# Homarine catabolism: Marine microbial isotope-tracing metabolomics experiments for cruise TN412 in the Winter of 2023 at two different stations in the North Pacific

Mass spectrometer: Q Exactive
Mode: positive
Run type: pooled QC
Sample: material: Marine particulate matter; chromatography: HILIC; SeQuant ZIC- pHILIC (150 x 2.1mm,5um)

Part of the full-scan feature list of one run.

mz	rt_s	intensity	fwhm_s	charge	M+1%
288.035	690	3.4e4	7	-	-
280.139	691	5.3e4	9	-	-
348.070	691	3.9e4	16	-	-
73.532	691	3.8e4	20	-	-
167.048	691	3.1e4	16	-	-
73.077	691	2.2e5	4	-	-
101.071	691	1.3e5	7	-	-
184.046	691	7.0e4	22	-	-
162.076	691	5.0e4	16	-	-
93.066	691	4.8e4	7	-	-
127.019	691	3.3e4	10	-	-
93.045	691	3.2e4	13	-	-
87.056	691	3.2e4	17	-	-
483.061	693	2.9e5	9	-	-
332.076	693	1.9e5	17	-	-
95.050	693	8.9e4	16	-	-
144.102	693	8.0e4	14	-	-
193.043	693	6.7e4	5	-	-
270.148	693	4.1e4	41	-	-
213.094	693	3.5e4	47	-	-
157.029	693	3.4e4	11	-	-
230.090	693	3.3e4	9	-	-
132.066	693	2.2e5	13	-	-
340.036	693	1.8e5	7	-	-
102.092	693	1.5e5	117	-	-
194.078	693	1.2e5	8	-	-
165.001	693	6.3e4	16	-	-
313.143	693	3.7e4	16	-	-
140.021	693	3.5e4	20	-	-
252.068	693	3.2e4	5	-	-
97.040	693	3.0e4	27	-	-
88.076	694	2.7e5	69	-	-
242.115	694	2.2e5	10	-	-
216.095	694	5.7e4	17	-	-
205.082	694	3.8e4	10	-	-
313.176	694	3.5e4	32	-	-
192.009	694	3.5e4	9	-	-
221.024	694	3.3e4	6	-	-
272.126	695	5.7e4	11	-	-
188.092	695	4.6e4	10	-	-
362.084	695	4.0e4	12	-	-
133.074	696	7.8e4	9	-	-
165.051	696	7.6e4	24	-	-
60.058	696	6.5e4	8	-	-
322.108	696	4.8e4	8	-	-
131.034	696	4.2e4	6	-	-
112.175	696	4.0e4	22	-	-
142.061	696	3.1e4	7	-	-
184.073	697	1.6e5	11	-	-
125.000	697	7.4e4	10	-	-
172.116	697	7.3e4	60	-	-
250.051	697	6.8e4	12	-	-
338.070	697	3.3e4	7	-	-
198.124	698	6.6e4	12	-	-
124.025	698	4.9e4	14	-	-
257.036	698	4.1e4	5	-	-
73.065	698	4.0e4	25	-	-
250.110	698	3.6e4	7	-	-
392.288	698	3.6e4	50	-	-
379.097	698	3.4e4	8	-	-
195.123	698	3.3e4	16	-	-
226.180	698	3.2e4	13	-	-
259.107	699	2.2e5	9	-	-
321.106	699	2.2e5	10	-	-
261.120	699	1.8e5	10	-	-
320.072	699	7.5e4	9	-	-
259.190	699	3.4e4	7	-	-
363.140	700	1.0e5	11	-	-
143.019	700	6.7e4	13	-	-
244.079	700	6.6e4	18	-	-
180.052	700	6.3e4	9	-	-
269.095	700	5.0e4	8	-	-
160.023	700	3.5e4	47	-	-
316.188	700	3.0e4	13	-	-
148.043	701	1.9e5	9	-	-
159.076	701	1.2e5	10	-	-
95.050	701	8.7e4	7	-	-
198.185	701	4.2e4	17	-	-
400.244	701	4.1e4	35	-	-
158.081	701	3.3e4	5	-	-
228.123	701	3.1e4	10	-	-
126.066	702	5.7e4	19	-	-
112.051	702	5.2e4	11	-	-
217.107	702	4.5e4	14	-	-
278.995	702	4.3e4	11	-	-
127.087	702	3.5e4	29	-	-
317.193	703	4.3e4	15	-	-
161.129	703	3.3e4	10	-	-
109.076	704	3.7e4	32	-	-
336.326	704	3.0e4	34	-	-
129.066	705	1.2e5	12	-	-
259.008	705	5.6e4	13	-	-
274.274	705	3.7e4	17	-	-
259.950	705	3.4e4	15	-	-
91.095	705	3.1e4	17	-	-
60.058	705	5.9e4	13	-	-
184.108	705	3.5e4	10	-	-
245.150	706	3.1e4	10	-	-
94.546	707	7.4e4	15	-	-
195.069	708	6.0e4	10	-	-
202.108	708	5.4e4	10	-	-
110.027	708	4.4e4	10	-	-
213.052	709	1.9e5	9	-	-
91.055	709	1.3e5	34	-	-
140.047	709	1.0e5	9	-	-
210.073	709	6.5e4	9	-	-
353.049	709	5.8e4	9	-	-
102.055	709	5.7e4	11	-	-
169.058	709	5.5e4	10	-	-
194.103	709	4.2e4	12	-	-
135.061	709	3.9e4	12	-	-
193.134	709	3.5e4	15	-	-
80.980	709	3.3e4	44	-	-
124.087	710	1.9e5	28	-	-
98.985	710	1.2e5	12	-	-
113.110	710	1.2e5	21	-	-
140.082	710	9.7e4	6	-	-
154.087	710	8.2e4	11	-	-
85.029	710	5.3e4	9	-	-
152.082	710	4.6e4	7	-	-
313.051	710	4.5e4	6	-	-
166.098	710	3.9e4	13	-	-
165.114	710	3.9e4	11	-	-
87.092	710	3.2e4	21	-	-
157.097	710	3.0e4	14	-	-
135.067	711	2.0e5	12	-	-
136.064	711	1.7e5	10	-	-
204.123	711	1.5e5	11	-	-
112.087	711	1.3e5	6	3	22
332.084	711	7.2e4	8	-	-
225.207	711	6.5e4	48	-	-
85.042	711	6.1e4	10	-	-
134.064	711	5.6e4	9	-	-
143.030	711	4.4e4	26	-	-
295.144	711	3.6e4	9	-	-
151.084	711	3.5e4	12	-	-
145.050	711	3.5e4	11	-	-
125.108	711	3.4e4	13	-	-
338.068	711	3.0e4	12	-	-
152.093	712	2.8e5	9	-	-
153.090	712	2.6e5	11	-	-
75.056	712	2.6e5	19	-	-
131.047	712	2.5e5	10	-	-
97.077	712	1.2e5	6	-	-
137.082	712	9.6e4	6	-	-
88.058	712	9.2e4	8	-	-
171.077	712	9.1e4	9	-	-
123.067	712	6.2e4	6	-	-
269.087	712	5.1e4	8	-	-
112.051	712	4.9e4	6	-	-
161.092	712	4.7e4	10	-	-
161.096	712	4.5e4	44	-	-
331.049	712	4.4e4	10	-	-
138.066	712	4.3e4	14	-	-
136.087	712	4.0e4	7	-	-
314.145	712	3.7e4	8	-	-
111.092	712	3.6e4	9	-	-
142.061	712	3.6e4	6	-	-
223.064	712	3.6e4	9	-	-
195.088	712	3.5e4	14	-	-
101.071	713	1.8e5	13	-	-
89.055	713	7.7e4	10	-	-
219.048	713	6.0e4	21	-	-
152.087	713	5.9e4	7	-	-
150.087	713	5.6e4	10	-	-
151.090	713	4.5e4	12	-	-
61.040	714	2.9e5	42	-	-
86.097	714	1.9e5	66	-	-
216.123	715	8.6e4	11	-	-
155.043	716	4.0e4	8	-	-
215.089	716	3.6e4	5	-	-
160.012	716	2.9e4	37	-	-
196.057	717	3.7e4	8	-	-
312.041	717	1.1e5	75	-	-
192.069	717	4.4e4	10	-	-
87.056	719	5.1e4	25	-	-
60.058	720	5.9e4	13	-	-
146.092	721	2.0e5	10	-	-
95.050	721	9.3e4	18	-	-
219.989	721	5.4e4	32	-	-
396.395	721	2.9e4	39	-	-
128.954	722	1.2e5	35	-	-
186.944	722	9.8e4	25	-	-
94.546	722	6.8e4	6	-	-
179.997	722	4.3e4	32	-	-
120.972	723	1.3e5	36	1	13
134.081	723	4.7e4	8	-	-
236.953	723	4.5e4	21	-	-
261.056	723	4.1e4	7	-	-
253.965	723	2.9e4	22	-	-
277.199	724	1.0e5	570	-	-
239.985	724	4.7e4	22	-	-
240.142	724	4.2e4	69	-	-
340.083	724	3.2e4	17	-	-
150.027	724	3.1e4	60	-	-
95.050	725	8.4e4	6	-	-
154.948	725	5.2e4	32	-	-
286.151	725	3.7e4	12	-	-
267.977	725	3.7e4	16	-	-
212.074	726	4.8e4	14	-	-
